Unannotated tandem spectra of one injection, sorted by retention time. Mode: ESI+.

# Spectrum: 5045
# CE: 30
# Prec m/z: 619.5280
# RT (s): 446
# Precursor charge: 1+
mz,INTENSITY
154.8743,0.01
619.5276,1.00
END

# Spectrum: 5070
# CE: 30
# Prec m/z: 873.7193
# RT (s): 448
mz,INTENSITY
459.2188,0.02
460.2211,0.06
461.2265,0.06
462.2341,0.03
520.2401,0.02
521.2475,0.02
533.2552,0.16
534.2582,0.44
535.2612,0.35
592.2691,0.06
593.2735,0.45
594.2780,1.00
595.2819,0.76
693.6589,0.03
END

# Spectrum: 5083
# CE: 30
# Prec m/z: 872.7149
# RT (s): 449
mz,INTENSITY
459.2189,0.05
460.2225,0.09
461.2305,0.05
462.2363,0.02
520.2423,0.03
533.2552,0.37
534.2584,0.56
592.2690,0.15
593.2748,0.84
594.2794,1.00
692.6589,0.02
END

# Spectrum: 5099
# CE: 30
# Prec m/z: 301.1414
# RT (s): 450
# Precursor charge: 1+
mz,INTENSITY
106.0651,0.01
301.1426,1.00
END

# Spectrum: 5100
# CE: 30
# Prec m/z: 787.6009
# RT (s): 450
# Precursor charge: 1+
mz,INTENSITY
95.0859,0.01
184.0744,0.02
196.8895,0.01
196.9116,0.01
787.6009,1.00
END

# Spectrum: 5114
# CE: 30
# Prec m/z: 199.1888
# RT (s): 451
mz,INTENSITY
74.0965,0.02
199.1890,1.00
END

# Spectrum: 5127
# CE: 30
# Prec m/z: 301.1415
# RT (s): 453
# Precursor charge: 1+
mz,INTENSITY
106.0648,0.01
301.1423,1.00
END

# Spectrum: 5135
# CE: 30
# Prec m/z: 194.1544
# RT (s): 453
mz,INTENSITY
98.0600,0.01
104.0707,0.03
129.0731,0.02
135.0439,0.03
194.1541,1.00
END

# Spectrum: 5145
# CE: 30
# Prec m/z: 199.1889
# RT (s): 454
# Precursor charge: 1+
mz,INTENSITY
74.0966,0.02
199.1889,1.00
END

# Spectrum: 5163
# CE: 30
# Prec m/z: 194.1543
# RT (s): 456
mz,INTENSITY
98.0600,0.01
104.0708,0.03
129.0736,0.02
135.0441,0.03
194.1542,1.00
END

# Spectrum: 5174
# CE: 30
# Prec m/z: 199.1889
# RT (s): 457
mz,INTENSITY
74.0965,0.01
100.0757,0.01
199.1889,1.00
END

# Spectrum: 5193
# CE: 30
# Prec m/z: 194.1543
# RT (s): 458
mz,INTENSITY
98.0602,0.01
104.0707,0.04
129.0733,0.02
135.0442,0.03
194.1542,1.00
END

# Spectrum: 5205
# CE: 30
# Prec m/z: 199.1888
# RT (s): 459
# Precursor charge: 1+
mz,INTENSITY
74.0966,0.01
100.0757,0.01
199.1890,1.00
END

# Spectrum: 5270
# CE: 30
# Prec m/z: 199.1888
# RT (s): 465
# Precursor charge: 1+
mz,INTENSITY
74.0966,0.01
100.0758,0.01
199.1889,1.00
END

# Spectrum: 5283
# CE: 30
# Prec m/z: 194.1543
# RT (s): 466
mz,INTENSITY
98.0601,0.01
104.0709,0.04
129.0732,0.01
135.0443,0.03
194.1542,1.00
END

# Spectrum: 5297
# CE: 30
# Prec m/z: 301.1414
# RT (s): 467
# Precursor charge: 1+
mz,INTENSITY
218.0249,0.01
301.1420,1.00
END

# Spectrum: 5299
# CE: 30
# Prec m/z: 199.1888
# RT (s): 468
mz,INTENSITY
74.0966,0.01
100.0757,0.01
199.1889,1.00
END

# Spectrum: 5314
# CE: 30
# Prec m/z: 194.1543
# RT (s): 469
mz,INTENSITY
98.0602,0.01
104.0707,0.04
129.0734,0.01
135.0443,0.03
194.1542,1.00
END

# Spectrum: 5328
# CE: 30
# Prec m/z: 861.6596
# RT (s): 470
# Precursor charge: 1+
mz,INTENSITY
465.2827,0.04
861.6584,1.00
END

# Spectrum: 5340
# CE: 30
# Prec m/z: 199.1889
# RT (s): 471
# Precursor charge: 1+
mz,INTENSITY
74.0967,0.01
83.0855,0.01
199.1889,1.00
END

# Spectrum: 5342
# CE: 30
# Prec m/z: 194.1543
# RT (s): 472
mz,INTENSITY
98.0602,0.01
104.0708,0.04
129.0729,0.02
135.0441,0.03
194.1541,1.00
END

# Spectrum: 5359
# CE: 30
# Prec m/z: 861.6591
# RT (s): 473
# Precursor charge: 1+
mz,INTENSITY
465.2830,0.04
861.6584,1.00
END

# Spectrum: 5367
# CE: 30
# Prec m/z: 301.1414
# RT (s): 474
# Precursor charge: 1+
mz,INTENSITY
106.0651,0.02
301.1430,1.00
END

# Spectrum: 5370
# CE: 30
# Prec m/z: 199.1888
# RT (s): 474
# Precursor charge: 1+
mz,INTENSITY
74.0965,0.01
100.0755,0.01
199.1889,1.00
END

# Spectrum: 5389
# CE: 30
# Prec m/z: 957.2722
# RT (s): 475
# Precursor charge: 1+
mz,INTENSITY
72.0275,0.46
87.0615,0.45
137.8460,0.52
168.9332,0.50
304.2173,1.00
331.8513,0.51
420.8071,0.53
679.3519,0.66
878.9308,0.50
END

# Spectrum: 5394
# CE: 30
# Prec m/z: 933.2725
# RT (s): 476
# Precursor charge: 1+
mz,INTENSITY
81.1174,0.17
88.1118,0.82
105.1062,0.18
106.1073,0.15
188.1833,0.21
214.8558,1.00
245.2732,0.16
464.8208,0.19
END

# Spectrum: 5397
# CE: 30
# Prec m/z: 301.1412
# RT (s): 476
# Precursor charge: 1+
mz,INTENSITY
301.0601,0.02
301.0771,0.01
301.1422,1.00
END

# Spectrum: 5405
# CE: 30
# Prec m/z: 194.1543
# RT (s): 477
mz,INTENSITY
98.0600,0.01
104.0707,0.04
129.0731,0.01
135.0441,0.03
194.1542,1.00
END

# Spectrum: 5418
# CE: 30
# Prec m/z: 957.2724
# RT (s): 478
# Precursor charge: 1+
mz,INTENSITY
84.8771,0.58
218.1189,1.00
679.3516,0.66
784.4946,0.53
END

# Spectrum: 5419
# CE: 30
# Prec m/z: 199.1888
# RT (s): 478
mz,INTENSITY
74.0965,0.02
80.9476,0.01
100.0759,0.01
199.1889,1.00
END

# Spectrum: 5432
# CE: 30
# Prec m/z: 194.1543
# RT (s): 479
mz,INTENSITY
98.0600,0.01
104.0707,0.04
129.0732,0.02
135.0443,0.03
194.1541,1.00
END

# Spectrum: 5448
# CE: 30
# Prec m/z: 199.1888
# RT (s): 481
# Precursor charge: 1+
mz,INTENSITY
74.0966,0.01
100.0757,0.01
199.1889,1.00
END

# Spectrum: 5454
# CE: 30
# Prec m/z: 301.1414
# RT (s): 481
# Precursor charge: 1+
mz,INTENSITY
214.8635,0.02
301.1423,1.00
END

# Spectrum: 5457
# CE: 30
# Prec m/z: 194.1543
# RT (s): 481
mz,INTENSITY
98.0601,0.01
104.0708,0.04
129.0730,0.02
135.0439,0.03
194.1541,1.00
END

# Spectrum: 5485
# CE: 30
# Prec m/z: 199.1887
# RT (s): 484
mz,INTENSITY
74.0966,0.01
100.0759,0.01
199.1889,1.00
END

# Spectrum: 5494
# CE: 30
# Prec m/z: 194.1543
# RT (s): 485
mz,INTENSITY
98.0603,0.01
104.0707,0.04
129.0730,0.02
135.0441,0.02
194.1541,1.00
END

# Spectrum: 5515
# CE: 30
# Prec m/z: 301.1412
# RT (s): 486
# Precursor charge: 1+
mz,INTENSITY
106.0652,0.02
301.1431,1.00
END

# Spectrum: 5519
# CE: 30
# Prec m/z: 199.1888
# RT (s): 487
mz,INTENSITY
74.0965,0.01
83.0857,0.01
199.1889,1.00
END

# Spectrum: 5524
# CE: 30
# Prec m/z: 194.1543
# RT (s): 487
mz,INTENSITY
98.0603,0.01
104.0707,0.04
129.0733,0.02
135.0441,0.03
194.1541,1.00
END

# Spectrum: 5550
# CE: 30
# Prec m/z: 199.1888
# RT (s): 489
mz,INTENSITY
74.0966,0.01
80.9480,0.01
199.1889,1.00
END

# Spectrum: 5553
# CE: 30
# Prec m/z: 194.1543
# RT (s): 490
mz,INTENSITY
98.0599,0.01
104.0708,0.03
129.0728,0.01
135.0441,0.03
194.1542,1.00
END

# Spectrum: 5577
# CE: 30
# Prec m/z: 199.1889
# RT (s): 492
mz,INTENSITY
74.0967,0.01
83.0858,0.01
100.0758,0.01
199.1890,1.00
END

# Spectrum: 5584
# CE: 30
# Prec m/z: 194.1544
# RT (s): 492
mz,INTENSITY
98.0600,0.01
104.0707,0.04
129.0730,0.02
135.0443,0.03
194.1542,1.00
END

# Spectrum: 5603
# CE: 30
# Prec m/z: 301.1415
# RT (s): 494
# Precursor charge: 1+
mz,INTENSITY
81.0694,0.01
106.0652,0.02
107.0691,0.01
128.8389,0.01
301.1435,1.00
END

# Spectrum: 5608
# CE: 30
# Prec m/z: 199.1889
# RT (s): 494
mz,INTENSITY
74.0966,0.02
100.0758,0.01
199.1890,1.00
END

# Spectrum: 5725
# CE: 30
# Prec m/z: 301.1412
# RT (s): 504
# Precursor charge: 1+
mz,INTENSITY
106.0654,0.01
301.1425,1.00
END

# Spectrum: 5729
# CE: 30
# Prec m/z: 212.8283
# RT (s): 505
mz,INTENSITY
82.9447,0.27
88.0759,0.24
88.1122,1.00
204.9063,0.17
END

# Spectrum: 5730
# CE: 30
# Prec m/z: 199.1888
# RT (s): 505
mz,INTENSITY
74.0963,0.01
83.0856,0.01
199.1890,1.00
END

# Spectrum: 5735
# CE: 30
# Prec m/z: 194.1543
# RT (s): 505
mz,INTENSITY
98.0605,0.01
104.0709,0.03
129.0730,0.01
135.0443,0.03
194.1542,1.00
END

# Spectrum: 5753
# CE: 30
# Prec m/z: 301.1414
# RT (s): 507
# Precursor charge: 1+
mz,INTENSITY
301.1422,1.00
END

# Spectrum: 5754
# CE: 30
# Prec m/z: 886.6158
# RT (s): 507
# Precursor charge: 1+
mz,INTENSITY
214.2439,0.01
409.1698,0.01
886.6147,1.00
END

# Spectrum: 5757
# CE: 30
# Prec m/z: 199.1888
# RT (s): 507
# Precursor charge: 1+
mz,INTENSITY
74.0965,0.02
80.9481,0.01
83.0856,0.01
84.0890,0.01
100.0758,0.01
199.1888,1.00
END

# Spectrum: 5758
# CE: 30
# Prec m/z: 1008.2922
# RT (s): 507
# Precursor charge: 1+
mz,INTENSITY
304.2264,1.00
331.1073,0.65
END

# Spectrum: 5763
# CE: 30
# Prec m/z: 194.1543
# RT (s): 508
mz,INTENSITY
98.0599,0.01
104.0705,0.02
129.0729,0.01
135.0439,0.03
194.1541,1.00
END

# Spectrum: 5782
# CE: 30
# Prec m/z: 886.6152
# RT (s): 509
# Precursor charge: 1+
mz,INTENSITY
215.2409,0.01
409.1708,0.01
886.6146,1.00
END

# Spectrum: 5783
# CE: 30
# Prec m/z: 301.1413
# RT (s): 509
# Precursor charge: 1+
mz,INTENSITY
107.0688,0.01
301.1422,1.00
END

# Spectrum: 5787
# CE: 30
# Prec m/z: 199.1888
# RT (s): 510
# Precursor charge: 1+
mz,INTENSITY
74.0965,0.02
80.9480,0.01
100.0755,0.01
199.1888,1.00
END

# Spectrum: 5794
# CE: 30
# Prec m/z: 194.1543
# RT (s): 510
mz,INTENSITY
98.0602,0.01
104.0708,0.02
129.0728,0.01
135.0443,0.03
194.1541,1.00
END

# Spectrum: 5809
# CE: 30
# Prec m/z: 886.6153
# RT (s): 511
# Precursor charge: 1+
mz,INTENSITY
282.0931,0.01
886.6148,1.00
END

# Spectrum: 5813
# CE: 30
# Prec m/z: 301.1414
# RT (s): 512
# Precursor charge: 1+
mz,INTENSITY
106.0652,0.01
301.1422,1.00
END

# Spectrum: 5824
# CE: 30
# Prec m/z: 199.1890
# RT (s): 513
mz,INTENSITY
74.0966,0.01
80.9481,0.01
100.0757,0.01
199.1890,1.00
END

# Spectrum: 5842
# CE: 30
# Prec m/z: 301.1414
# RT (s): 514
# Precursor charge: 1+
mz,INTENSITY
106.0653,0.01
301.1426,1.00
END

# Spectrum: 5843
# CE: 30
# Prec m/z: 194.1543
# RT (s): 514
mz,INTENSITY
98.0600,0.01
104.0708,0.04
129.0734,0.02
135.0442,0.03
194.1541,1.00
END

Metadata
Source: Arabidopsis thaliana
Instrument: Thermo Q Exactive HF hybrid Orbitrap
Material: plant tissue
Method: lipidomics, CSH C18, positive mode
Title: Arabidopsis Nit1 knockout metabolomics
Accession: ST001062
